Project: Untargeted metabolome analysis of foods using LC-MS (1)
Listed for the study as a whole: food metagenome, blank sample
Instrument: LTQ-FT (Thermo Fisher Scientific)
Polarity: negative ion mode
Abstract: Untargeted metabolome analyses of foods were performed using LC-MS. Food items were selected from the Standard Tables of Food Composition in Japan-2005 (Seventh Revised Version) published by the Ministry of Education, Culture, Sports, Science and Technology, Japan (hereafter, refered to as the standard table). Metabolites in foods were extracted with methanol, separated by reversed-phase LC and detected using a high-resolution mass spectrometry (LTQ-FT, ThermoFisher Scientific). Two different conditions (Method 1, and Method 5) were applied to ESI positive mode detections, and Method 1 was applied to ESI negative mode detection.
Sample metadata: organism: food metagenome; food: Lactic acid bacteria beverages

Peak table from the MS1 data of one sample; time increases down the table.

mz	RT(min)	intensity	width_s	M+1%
613.801	23.74	5.2e3	10	-
789.167	23.74	3.9e3	13	-
683.214	23.82	6.2e3	16	29
613.821	23.82	5.7e3	31	-
161.046	23.95	4.2e3	39	-
760.434	24.13	5.8e3	16	43
547.151	24.18	4.9e3	21	-
1169.339	24.22	4.2e3	19	44
226.065	24.22	3.6e3	59	-
1359.431	24.26	4.3e3	14	40
477.124	24.35	7.5e3	22	21
776.290	24.35	4.2e3	14	79
521.150	24.35	3.9e3	24	31
613.829	24.40	4.2e3	19	-
603.245	24.49	6.4e3	16	23
161.045	24.49	5.2e3	137	-
978.425	24.54	2.3e4	13	46
591.208	24.58	5.7e3	19	31
690.523	24.58	5.5e3	40	-
613.800	24.58	5.4e3	27	-
789.165	24.58	4.0e3	16	-
552.426	24.58	3.5e3	21	-
281.088	24.62	4.0e3	241	-
1242.610	24.67	2.4e4	27	60
462.166	24.75	6.3e3	19	23
613.823	24.80	5.4e3	11	-
789.201	24.80	3.7e3	13	-
1080.557	24.89	2.0e4	27	50
981.875	24.89	8.1e3	16	81
613.793	24.89	5.9e3	19	-
736.288	24.89	4.4e3	19	33
552.416	24.89	4.0e3	45	-
690.514	24.98	5.9e3	19	-
789.157	24.98	4.3e3	16	-
431.119	25.02	1.4e4	21	21
398.130	25.02	4.1e3	16	-
560.183	25.07	7.5e3	29	19
591.288	25.07	6.2e3	16	21
305.088	25.07	4.0e3	253	19
1049.463	25.11	4.8e3	13	45
269.088	25.20	1.0e4	13	-
543.278	25.24	5.5e3	64	30
695.262	25.28	7.0e3	18	28
1007.359	25.37	3.9e3	16	42
690.540	25.46	5.2e3	77	-
789.185	25.46	3.8e3	51	-
845.307	25.55	8.1e3	19	43
759.293	25.60	5.9e3	19	35
179.056	25.64	2.6e4	141	-
377.085	25.64	4.9e3	13	-
387.114	25.69	1.6e4	60	-
613.830	25.69	4.1e3	13	-
575.304	25.73	7.2e3	68	-
306.157	25.78	5.2e3	19	-
398.130	25.82	3.7e3	14	-
1197.563	25.91	3.7e3	30	56
613.772	25.96	4.5e3	16	-
789.129	25.96	3.5e3	19	-
431.119	26.00	2.0e4	33	20
650.193	26.00	4.5e3	16	22
218.067	26.00	3.9e3	24	-
560.183	26.05	1.3e4	27	22
398.130	26.05	8.3e3	13	13
377.085	26.05	4.9e3	134	-
477.124	26.05	4.2e3	22	-
521.151	26.05	3.6e3	30	-
613.791	26.09	4.9e3	11	-
800.430	26.18	6.0e3	167	48
503.161	26.23	4.4e3	30	19
613.815	26.23	3.8e3	19	-
613.800	26.28	5.3e3	33	-
312.095	26.28	4.8e3	19	-
179.056	26.32	2.3e4	22	-
1035.508	26.32	1.8e4	30	58
1049.463	26.32	1.3e4	16	50
435.188	26.46	1.6e4	24	21
429.075	26.50	4.5e3	19	21
767.249	26.55	6.6e3	25	36
502.215	26.55	5.7e3	24	24
597.241	26.59	6.1e3	33	32
690.496	26.64	4.6e3	27	-
179.056	26.68	2.2e4	38	-
387.114	26.73	1.5e4	101	-
613.813	27.05	4.0e3	16	-
873.456	27.09	2.0e4	25	36
574.160	27.09	3.8e3	22	53
225.061	27.14	2.7e4	22	-
613.788	27.14	4.9e3	80	-
462.245	27.18	4.4e3	22	-
690.522	27.23	3.7e3	25	-
901.403	27.28	4.6e3	22	58
789.147	27.32	3.6e3	41	-
179.056	27.37	2.2e4	22	-
613.769	27.64	3.6e3	22	-
1017.437	27.69	1.7e4	22	43
723.259	27.69	5.9e3	22	28
502.215	27.83	5.1e3	19	24
477.125	27.83	4.2e3	25	30
431.119	27.87	1.2e4	25	22
739.350	27.87	4.6e3	22	54
398.166	27.92	5.7e3	14	-
690.492	27.92	4.3e3	41	-
613.776	27.92	4.2e3	46	-
161.045	28.01	3.8e3	71	-
225.062	28.05	2.6e4	22	-
179.056	28.05	2.0e4	129	11
690.513	28.05	4.6e3	27	-
613.793	28.05	4.4e3	22	-
218.103	28.10	1.2e4	27	11
398.166	28.10	9.6e3	19	17
613.785	28.10	4.5e3	33	-
587.268	28.14	1.9e4	19	31
218.103	28.14	1.2e4	27	11
560.219	28.14	8.2e3	24	25
437.214	28.14	3.9e3	19	21
973.386	28.32	5.2e3	14	91
577.298	28.37	2.8e4	19	28
656.325	28.37	6.0e3	16	32
1082.510	28.41	7.9e3	17	50
269.088	28.41	6.8e3	104	-
1159.441	28.46	5.2e3	14	52
387.114	28.51	1.1e4	116	-
579.217	28.51	5.0e3	14	-
1237.132	28.51	5.0e3	15	135
225.062	28.55	2.6e4	31	-
1260.135	28.55	5.0e3	15	116
613.795	28.55	4.4e3	31	-
161.045	28.55	3.6e3	47	-
1179.109	28.61	1.2e4	18	130
1156.107	28.61	7.7e3	18	117
690.552	28.61	4.9e3	26	-
732.304	28.66	1.1e4	20	30
1075.080	28.66	9.9e3	18	110
1098.082	28.66	8.6e3	17	116
994.053	28.66	7.0e3	17	116
1079.474	28.71	2.3e4	15	54
1017.056	28.71	4.4e3	17	114
431.119	28.75	1.1e4	26	24
920.457	28.75	8.5e3	14	46
613.805	28.75	4.0e3	25	-
631.181	28.80	8.2e3	22	56
179.056	28.84	2.0e4	85	-
690.537	28.84	4.1e3	27	-
613.817	28.84	3.9e3	22	-
1343.644	28.93	4.6e3	19	80
758.404	29.02	1.6e4	14	32
690.505	29.02	4.0e3	41	-
161.045	29.02	3.5e3	32	-
619.294	29.07	2.7e4	16	29
613.786	29.07	4.4e3	35	-
789.148	29.07	3.7e3	32	-
845.436	29.16	8.4e3	22	41
741.304	29.25	1.7e4	14	29
1196.607	29.25	4.2e3	14	85
1242.613	29.25	3.9e3	14	78
442.230	29.34	2.8e4	16	18
701.394	29.34	1.1e4	14	31
613.754	29.34	3.5e3	14	-
1131.509	29.39	4.4e3	14	66
690.513	29.39	4.3e3	30	-
179.056	29.48	1.9e4	83	10
1207.642	29.48	4.3e3	11	54
733.372	29.48	4.0e3	11	40
499.252	29.48	3.9e3	16	-
612.263	29.48	3.6e3	16	56
937.390	29.52	6.6e3	11	37
923.463	29.52	5.8e3	14	44
690.524	29.52	4.7e3	24	-
789.162	29.52	3.5e3	60	-
1010.478	29.57	1.4e4	11	38
690.541	29.57	4.2e3	14	-
613.816	29.57	4.0e3	22	-
969.457	29.66	9.0e3	14	61
1110.555	29.66	4.2e3	22	95
652.403	29.70	5.1e3	14	-
161.045	29.70	5.0e3	19	-
545.294	29.70	4.9e3	16	26
1053.429	29.70	3.7e3	11	-
1029.529	29.75	6.0e3	25	102
867.476	29.75	5.6e3	16	97
761.350	29.75	4.1e3	14	-
948.502	29.79	5.1e3	25	102
323.098	29.79	4.1e3	193	-
715.326	29.79	4.1e3	14	-
161.046	29.79	4.0e3	36	-
994.392	29.79	3.7e3	11	94
689.263	29.84	8.1e3	14	53
807.328	29.84	5.9e3	25	31
613.784	29.84	4.9e3	19	-
503.162	29.89	7.8e3	33	25
678.346	29.89	4.9e3	33	-
759.389	29.89	3.8e3	11	-
807.403	29.93	2.2e4	14	44
848.425	29.93	2.1e4	14	35
1280.623	29.93	8.1e3	43	66
1054.446	29.93	6.4e3	11	37
655.271	29.93	5.6e3	16	18
342.112	29.93	3.7e3	41	19
161.045	29.97	4.3e3	33	-
225.062	30.02	2.3e4	36	9
269.088	30.02	5.4e3	243	-
775.383	30.07	1.7e4	14	31
674.336	30.07	6.3e3	14	26
613.803	30.07	4.5e3	28	-
690.524	30.07	4.4e3	25	-
673.305	30.11	6.7e3	14	47
770.347	30.11	5.5e3	30	45
613.794	30.16	4.6e3	74	-
878.364	30.16	3.6e3	17	-
635.316	30.21	5.8e3	14	-
1063.461	30.21	3.6e3	14	-
608.238	30.25	4.5e3	14	54
557.151	30.25	4.2e3	21	28
179.056	30.30	1.9e4	85	-
690.546	30.30	4.8e3	13	-
1249.594	30.34	6.4e3	13	49
613.815	30.34	5.3e3	16	-
800.408	30.34	4.4e3	13	32
924.869	30.34	4.3e3	32	109
552.436	30.34	3.5e3	13	-
846.436	30.38	2.4e4	13	43
836.407	30.38	1.2e4	10	43
863.427	30.38	5.7e3	13	-
179.056	30.42	1.6e4	46	11
662.300	30.42	5.2e3	16	31
690.513	30.47	4.0e3	16	-
789.139	30.56	3.7e3	34	-
932.421	30.61	2.5e4	11	43
613.783	30.61	5.1e3	11	-
963.467	30.65	8.7e3	14	46
1224.693	30.65	5.7e3	14	85
894.520	30.70	3.7e3	12	-
678.346	30.75	7.5e3	12	28
1195.097	30.75	4.8e3	29	103
690.493	30.75	4.2e3	9	-
613.773	30.75	4.1e3	35	-
961.915	30.80	6.3e3	12	95
746.394	30.80	4.4e3	15	-
645.321	30.80	3.7e3	18	-
1114.071	30.85	1.7e4	35	121
1196.100	30.85	4.3e3	29	-
613.798	30.85	4.0e3	27	-
706.785	30.90	4.5e3	12	-
1002.452	30.95	2.2e4	27	47
757.366	30.95	1.5e4	12	31
801.414	30.95	5.6e3	12	-
762.341	30.95	4.8e3	21	40
613.808	30.95	3.8e3	18	-
838.370	30.95	3.7e3	21	28
853.335	30.95	3.5e3	59	50
225.062	31.00	2.3e4	239	-
1033.044	31.00	1.8e4	42	113
731.336	31.00	1.1e4	15	37
387.114	31.05	8.5e3	161	-
690.505	31.05	4.9e3	43	-
613.789	31.05	4.6e3	24	-
1268.613	31.10	3.9e3	17	57
1285.537	31.10	3.8e3	12	-
1036.946	31.10	3.7e3	32	112
968.960	31.10	3.6e3	14	-
690.271	31.10	3.5e3	17	54
840.398	31.14	1.5e4	25	40
1162.478	31.14	4.1e3	14	-
755.405	31.19	7.2e3	29	36
639.362	31.19	6.4e3	14	-
669.309	31.19	5.7e3	11	50
1339.628	31.19	5.5e3	11	71
945.902	31.19	4.1e3	20	101
449.130	31.24	4.2e3	22	22
830.330	31.24	3.6e3	28	41
953.522	31.24	3.6e3	50	-
477.125	31.29	5.8e3	16	21
495.135	31.29	4.0e3	17	35
431.119	31.34	5.1e3	21	24
987.894	31.38	1.5e4	21	95
952.017	31.38	1.3e4	41	98
613.792	31.38	6.3e3	13	-
1090.473	31.38	6.2e3	13	54
239.997	31.38	5.1e3	16	-
951.854	31.38	4.7e3	13	78
552.415	31.38	3.7e3	16	-
853.335	31.42	2.5e4	13	28
770.347	31.42	2.4e4	13	35
816.353	31.42	1.6e4	13	35
808.399	31.42	6.7e3	18	43
1123.484	31.42	6.5e3	13	-
690.523	31.42	6.3e3	27	-
1118.475	31.42	4.5e3	10	74
925.370	31.46	6.6e3	18	60
613.802	31.46	5.9e3	24	-
1177.575	31.46	4.9e3	13	61
842.347	31.46	4.5e3	21	76
789.169	31.46	4.5e3	21	-
552.423	31.46	4.1e3	27	-
1029.504	31.46	3.7e3	18	46
1099.454	31.46	3.5e3	24	67
242.013	31.50	5.2e3	27	-
751.374	31.50	3.8e3	13	-
1036.946	31.55	1.4e4	14	106
1000.425	31.55	8.4e3	14	36
1159.550	31.59	9.0e3	14	59
179.056	31.69	1.8e4	95	-
1015.521	31.69	1.0e4	11	63
673.305	31.69	6.7e3	28	31
616.331	31.69	4.3e3	24	23
1182.592	31.73	4.5e3	11	-
961.430	31.73	4.0e3	11	-
487.241	31.78	5.9e3	14	16
663.320	31.82	9.6e3	14	-
613.815	31.82	5.3e3	14	-
690.540	31.82	5.2e3	14	-
686.323	31.82	3.7e3	11	-
789.185	31.82	3.6e3	14	-
1373.655	31.87	2.8e4	14	68
838.371	31.87	2.2e4	11	36
1268.613	31.87	1.1e4	11	63
690.271	31.87	7.6e3	11	50
1363.627	31.87	4.5e3	14	76
613.780	31.91	5.2e3	36	-
789.146	31.91	4.3e3	22	-
780.351	31.96	2.7e4	25	13
626.399	32.00	5.5e3	19	26
690.505	32.00	5.1e3	86	-
1034.539	32.00	4.7e3	30	-
552.402	32.00	3.8e3	42	-
690.529	32.05	4.1e3	37	-
645.310	32.14	1.1e4	19	36
780.852	32.14	9.5e3	25	-
822.891	32.14	6.1e3	14	79
840.398	32.19	2.5e4	11	36
616.331	32.19	2.4e4	14	26
987.895	32.19	2.4e4	14	117
179.056	32.23	1.7e4	17	-
945.902	32.23	1.4e4	20	102
952.509	32.23	8.8e3	37	90
842.346	32.28	1.4e4	17	71
830.330	32.28	1.4e4	17	36
242.013	32.28	5.8e3	20	-
711.404	32.28	5.3e3	14	31
613.786	32.28	4.6e3	34	-
660.335	32.28	3.6e3	9	-
1057.544	32.33	9.1e3	17	60
1268.613	32.33	7.2e3	20	71
1099.454	32.38	1.2e4	15	54
549.224	32.38	8.5e3	15	56
741.864	32.38	6.6e3	15	70
678.346	32.43	2.3e4	12	26
815.343	32.43	6.1e3	17	39
578.294	32.47	5.5e3	14	-
824.358	32.52	5.4e3	14	-
771.399	32.52	4.8e3	11	-
832.898	32.52	4.7e3	20	97
1172.004	32.52	3.8e3	14	-
411.126	32.57	6.3e3	9	-
1132.412	32.57	5.2e3	14	-
613.772	32.57	5.1e3	24	-
690.491	32.57	5.0e3	19	-
621.252	32.66	1.3e4	22	27
1322.686	32.66	3.9e3	14	82
613.762	32.71	4.7e3	16	-
690.479	32.75	5.0e3	22	-
1057.544	32.80	2.1e4	11	57
668.278	32.80	1.4e4	19	29
735.403	32.80	5.8e3	14	23
1318.676	32.80	5.3e3	14	64
781.456	32.80	4.8e3	13	46
690.324	32.80	3.9e3	11	51
842.347	32.84	1.1e4	13	96
613.787	32.84	5.3e3	30	-
1268.613	32.89	1.4e4	11	57
341.109	32.89	9.3e3	60	-
1160.632	32.89	3.8e3	11	-
755.441	32.98	9.1e3	22	33
781.312	32.98	5.2e3	14	26
1038.404	32.98	4.9e3	32	52
488.225	32.98	4.1e3	16	37
970.360	32.98	3.5e3	11	33
882.448	33.02	8.2e3	14	47
653.291	33.07	2.1e4	13	25
994.569	33.07	1.0e4	16	41
1106.440	33.11	1.5e4	13	45
1156.623	33.16	6.7e3	13	67
1122.628	33.16	3.8e3	16	65
650.314	33.20	7.2e3	38	-
1284.616	33.20	7.1e3	16	38
870.438	33.20	3.5e3	13	49
1106.558	33.25	7.8e3	13	57
641.302	33.25	6.0e3	13	-
1013.458	33.25	5.5e3	10	40
542.202	33.25	4.8e3	13	24
1078.496	33.25	4.3e3	21	-
179.056	33.29	1.7e4	85	-
490.234	33.29	1.4e4	13	30
542.294	33.29	8.7e3	16	30
665.182	33.29	4.4e3	16	32
722.329	33.29	4.2e3	19	64
800.354	33.29	3.9e3	16	109
976.511	33.29	3.8e3	16	-
941.472	33.33	1.1e4	13	39
945.903	33.33	9.5e3	13	71
